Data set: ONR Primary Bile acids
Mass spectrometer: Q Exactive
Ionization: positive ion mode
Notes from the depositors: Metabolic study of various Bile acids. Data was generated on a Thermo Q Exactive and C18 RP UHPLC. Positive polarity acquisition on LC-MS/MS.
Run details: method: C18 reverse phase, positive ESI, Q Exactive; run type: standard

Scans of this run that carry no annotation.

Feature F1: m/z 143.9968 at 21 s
msms = [(56.965, 2), (70.065, 2), (72.937, 2), (79.018, 2), (84.081, 2), (84.960, 72), (88.023, 4), (97.008, 14), (98.096, 2), (102.970, 23), (116.972, 5), (120.024, 10), (120.981, 16), (121.966, 2), (122.019, 100), (130.982, 11), (134.013, 2), (138.992, 2)]

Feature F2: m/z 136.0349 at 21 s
msms = [(55.935, 1), (76.933, 2), (78.997, 1), (91.054, 7), (97.008, 11), (99.003, 13), (104.009, 2), (111.023, 2), (113.019, 48), (117.959, 3), (122.019, 100), (136.035, 30)]

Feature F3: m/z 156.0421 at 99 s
msms = [(72.937, 52), (73.938, 3), (74.096, 16), (90.948, 31), (96.938, 3), (104.871, 2), (108.959, 9), (113.964, 85), (114.966, 3), (115.964, 10), (130.063, 13), (131.974, 56), (132.958, 2), (132.976, 9), (133.974, 3), (156.042, 100)]

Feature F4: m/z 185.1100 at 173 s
msms = [(50.945, 3), (84.960, 100), (94.884, 4), (102.970, 28), (120.981, 15), (134.012, 8), (143.129, 4), (143.997, 5), (144.952, 4), (162.007, 28)]

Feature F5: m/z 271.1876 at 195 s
msms = [(58.896, 3), (79.926, 4), (84.960, 6), (139.073, 100), (151.073, 17), (192.910, 9), (224.792, 5), (224.940, 5), (248.901, 8), (271.188, 30)]

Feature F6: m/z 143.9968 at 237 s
msms = [(56.965, 5), (70.013, 2), (78.997, 2), (79.018, 21), (84.960, 43), (88.023, 23), (97.008, 10), (97.028, 3), (102.970, 13), (120.024, 9), (120.981, 9), (121.966, 7), (122.019, 100), (134.013, 3), (140.030, 2)]

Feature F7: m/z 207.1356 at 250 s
msms = [(84.960, 100), (102.970, 27), (115.900, 3), (115.964, 6), (116.053, 4), (120.981, 17), (125.986, 6), (129.018, 3), (133.974, 4), (143.997, 41), (149.059, 5), (162.007, 4), (165.091, 4), (165.114, 4), (207.136, 18)]

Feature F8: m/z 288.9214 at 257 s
msms = [(56.006, 5), (69.878, 4), (84.960, 6), (90.977, 100), (181.961, 6), (220.935, 28), (242.907, 10)]

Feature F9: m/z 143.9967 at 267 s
msms = [(56.965, 5), (62.929, 2), (70.013, 4), (78.997, 1), (79.018, 39), (84.960, 48), (88.023, 41), (97.008, 9), (97.029, 3), (102.970, 15), (104.009, 2), (116.002, 2), (120.024, 9), (120.981, 10), (121.966, 9), (122.019, 100), (134.012, 2), (138.991, 2)]

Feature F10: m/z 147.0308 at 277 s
msms = [(56.959, 1), (64.928, 2), (73.027, 1), (88.953, 2), (92.018, 1), (97.008, 6), (104.908, 2), (111.994, 1), (122.019, 7), (123.023, 3), (123.964, 23), (124.015, 100), (130.029, 2), (136.881, 1), (142.025, 17), (147.031, 2)]

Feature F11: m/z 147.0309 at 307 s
msms = [(64.928, 7), (69.097, 1), (88.952, 2), (97.008, 6), (102.990, 2), (104.907, 2), (111.994, 2), (119.086, 3), (122.019, 11), (123.964, 45), (124.015, 100), (142.026, 21), (147.031, 3)]

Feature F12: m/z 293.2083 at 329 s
msms = [(50.976, 5), (124.872, 7), (138.925, 7), (286.782, 7), (293.208, 100)]

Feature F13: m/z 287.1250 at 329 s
msms = [(84.960, 12), (222.899, 26), (240.910, 56), (258.919, 11), (287.125, 100)]

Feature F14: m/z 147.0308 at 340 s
msms = [(56.965, 1), (56.992, 1), (64.928, 14), (86.096, 1), (88.953, 2), (92.018, 1), (97.008, 3), (98.937, 1), (102.989, 2), (104.908, 1), (105.954, 5), (118.065, 1), (122.019, 7), (123.964, 65), (124.015, 100), (142.026, 20)]

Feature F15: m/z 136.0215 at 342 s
msms = [(76.928, 3), (79.096, 2), (89.934, 2), (90.073, 2), (91.054, 3), (105.145, 2), (107.049, 3), (107.085, 4), (136.021, 100)]

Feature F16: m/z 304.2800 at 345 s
msms = [(61.038, 10), (84.920, 10), (84.960, 14), (90.977, 11), (258.881, 13), (268.299, 100), (269.305, 15)]

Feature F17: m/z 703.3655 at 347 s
msms = [(60.893, 5), (127.982, 6), (181.102, 8), (183.117, 14), (184.124, 10), (266.190, 100), (326.211, 16)]

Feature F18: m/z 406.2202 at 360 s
msms = [(120.093, 6), (181.122, 13), (208.133, 31), (226.144, 10), (231.270, 7), (346.200, 11), (363.106, 7), (406.220, 100)]

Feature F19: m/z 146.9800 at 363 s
msms = [(53.910, 2), (64.928, 11), (82.988, 2), (83.013, 2), (88.953, 3), (91.054, 2), (97.008, 6), (105.954, 7), (119.049, 3), (122.020, 7), (123.023, 2), (123.964, 82), (124.015, 100), (142.026, 19)]

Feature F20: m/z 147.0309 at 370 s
msms = [(64.928, 14), (92.019, 2), (97.007, 4), (105.954, 8), (111.995, 2), (119.086, 3), (122.019, 12), (123.964, 93), (124.015, 100), (142.025, 19), (147.031, 6)]

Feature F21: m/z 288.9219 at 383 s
msms = [(73.956, 4), (90.977, 100), (220.935, 28), (242.907, 11)]

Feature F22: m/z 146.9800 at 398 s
msms = [(56.965, 2), (64.928, 22), (64.955, 2), (86.967, 2), (91.054, 3), (97.008, 3), (101.877, 2), (105.954, 12), (119.085, 2), (122.019, 5), (123.964, 100), (124.015, 75), (142.025, 18)]

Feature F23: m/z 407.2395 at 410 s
msms = [(80.948, 5), (89.947, 3), (90.977, 5), (91.990, 3), (167.107, 8), (294.134, 3), (295.114, 17), (407.239, 100)]

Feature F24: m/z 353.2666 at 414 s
msms = [(51.325, 5), (51.522, 6), (59.830, 5), (62.737, 6), (71.621, 6), (74.678, 6), (96.300, 7), (156.935, 7), (230.139, 27), (353.266, 100)]

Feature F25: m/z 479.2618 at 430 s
msms = [(75.042, 2), (80.948, 3), (156.055, 50), (157.062, 19), (183.082, 6), (188.044, 13), (189.052, 27), (205.030, 4), (210.164, 3), (225.183, 3), (293.690, 4), (317.153, 13), (326.176, 3), (350.153, 18), (367.137, 21), (479.262, 100)]

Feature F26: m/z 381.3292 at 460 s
msms = [(51.046, 3), (129.048, 19), (145.043, 26), (358.904, 4), (365.302, 5), (381.329, 100)]

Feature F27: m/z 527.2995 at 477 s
msms = [(83.049, 19), (149.060, 19), (163.112, 100), (202.109, 4), (527.299, 45)]

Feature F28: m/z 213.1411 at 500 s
msms = [(83.086, 2), (88.076, 9), (90.903, 9), (97.101, 3), (121.957, 2), (129.048, 4), (130.059, 2), (131.930, 24), (141.000, 2), (145.043, 8), (148.943, 6), (149.940, 100), (167.951, 8), (170.190, 2), (172.957, 8), (195.131, 3), (198.127, 2), (213.142, 23)]

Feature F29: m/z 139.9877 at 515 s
msms = [(56.943, 1), (57.935, 18), (72.937, 3), (74.097, 9), (90.948, 2), (98.961, 5), (113.964, 2), (116.972, 100), (117.976, 1), (131.974, 1), (139.988, 4)]

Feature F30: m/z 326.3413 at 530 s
msms = [(95.089, 5), (217.255, 6), (256.263, 11), (261.895, 28), (288.001, 6), (293.888, 7), (326.342, 100)]

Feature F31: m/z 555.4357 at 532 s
msms = [(181.123, 36), (208.134, 10), (236.128, 100), (254.139, 28)]

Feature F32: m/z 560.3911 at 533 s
msms = [(50.063, 3), (85.008, 3), (110.058, 4), (127.123, 4), (181.122, 8), (236.128, 4), (236.802, 4), (276.121, 3), (300.029, 3), (336.140, 4), (448.267, 17), (500.368, 5), (552.365, 4), (560.392, 100)]

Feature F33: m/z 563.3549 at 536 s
msms = [(50.895, 6), (57.071, 7), (164.904, 7), (179.070, 27), (197.081, 100), (256.854, 6), (263.948, 7), (300.351, 7), (307.159, 6), (369.140, 7), (563.356, 40)]

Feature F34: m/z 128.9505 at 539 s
msms = [(55.055, 14), (55.935, 9), (59.050, 3), (59.061, 3), (59.931, 12), (70.066, 3), (72.937, 5), (83.049, 4), (85.007, 9), (86.006, 100), (86.060, 4), (86.097, 4), (95.012, 19), (101.060, 4), (106.943, 5), (111.968, 24), (118.967, 5), (128.951, 5)]

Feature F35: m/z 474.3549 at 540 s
msms = [(73.995, 1), (142.954, 1), (362.230, 14), (417.017, 2), (474.355, 100)]

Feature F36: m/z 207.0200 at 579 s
msms = [(115.964, 100), (116.053, 3), (116.973, 5), (133.975, 49), (156.991, 6), (165.991, 8), (184.002, 17)]

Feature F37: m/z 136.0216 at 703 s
msms = [(68.050, 3), (94.065, 2), (109.076, 3), (136.022, 100)]

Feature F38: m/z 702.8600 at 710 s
msms = [(90.977, 46), (109.981, 6), (154.855, 5), (158.964, 50), (226.952, 100), (362.928, 24), (594.007, 8)]
